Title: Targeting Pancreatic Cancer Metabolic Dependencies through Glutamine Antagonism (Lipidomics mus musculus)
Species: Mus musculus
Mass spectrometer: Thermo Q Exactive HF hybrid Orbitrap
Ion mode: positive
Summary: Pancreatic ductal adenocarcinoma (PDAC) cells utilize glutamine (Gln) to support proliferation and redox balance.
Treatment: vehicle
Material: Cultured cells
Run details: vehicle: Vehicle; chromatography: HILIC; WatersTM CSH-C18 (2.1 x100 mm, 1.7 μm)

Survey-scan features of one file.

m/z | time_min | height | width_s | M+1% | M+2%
718.2308 | 13.49 | 3.9e4 | 17 | - | -
816.5421 | 13.49 | 3.6e4 | 8 | 78 | -
479.3922 | 13.49 | 3.3e4 | 25 | - | -
424.3628 | 13.49 | 3.0e4 | 56 | - | -
383.2636 | 13.49 | 2.2e4 | 58 | - | -
591.4555 | 13.49 | 2.1e4 | 25 | - | -
783.0444 | 13.49 | 2.0e4 | 7 | - | -
614.4837 | 13.49 | 1.7e4 | 29 | - | -
718.9251 | 13.49 | 1.6e4 | 10 | - | -
600.4679 | 13.49 | 1.5e4 | 14 | - | -
849.5335 | 13.49 | 1.4e4 | 14 | - | -
828.5061 | 13.52 | 7.0e4 | 6 | 55 | -
1603.0942 | 13.52 | 6.5e4 | 8 | - | -
787.5391 | 13.52 | 5.8e4 | 6 | - | -
435.3676 | 13.52 | 5.6e4 | 57 | - | -
1194.8174 | 13.52 | 5.0e4 | 8 | - | -
919.5001 | 13.52 | 4.3e4 | 8 | - | -
438.3786 | 13.52 | 3.2e4 | 40 | - | -
463.1302 | 13.52 | 2.3e4 | 41 | - | -
372.1837 | 13.52 | 1.9e4 | 45 | - | -
512.4155 | 13.52 | 1.8e4 | 34 | - | -
695.3585 | 13.52 | 1.8e4 | 13 | - | -
496.4205 | 13.52 | 1.5e4 | 17 | - | -
455.3117 | 13.52 | 1.5e4 | 33 | - | -
419.2750 | 13.55 | 1.2e5 | 275 | - | -
806.5457 | 13.55 | 9.6e4 | 4 | - | -
762.6005 | 13.55 | 9.5e4 | 8 | 48 | -
726.5423 | 13.55 | 8.6e4 | 8 | - | -
765.5613 | 13.55 | 5.5e4 | 12 | - | -
754.5383 | 13.55 | 4.8e4 | 8 | - | -
758.4835 | 13.55 | 2.9e4 | 34 | - | -
434.3109 | 13.55 | 2.5e4 | 38 | - | -
800.6263 | 13.55 | 2.5e4 | 8 | - | -
356.3347 | 13.55 | 2.4e4 | 12 | - | -
492.2630 | 13.55 | 2.4e4 | 35 | - | -
369.2380 | 13.55 | 1.7e4 | 24 | - | -
704.5590 | 13.57 | 9.6e4 | 7 | 52 | -
421.3349 | 13.57 | 9.5e4 | 117 | - | -
782.5454 | 13.57 | 7.7e4 | 7 | 45 | -
875.5495 | 13.57 | 7.3e4 | 7 | - | -
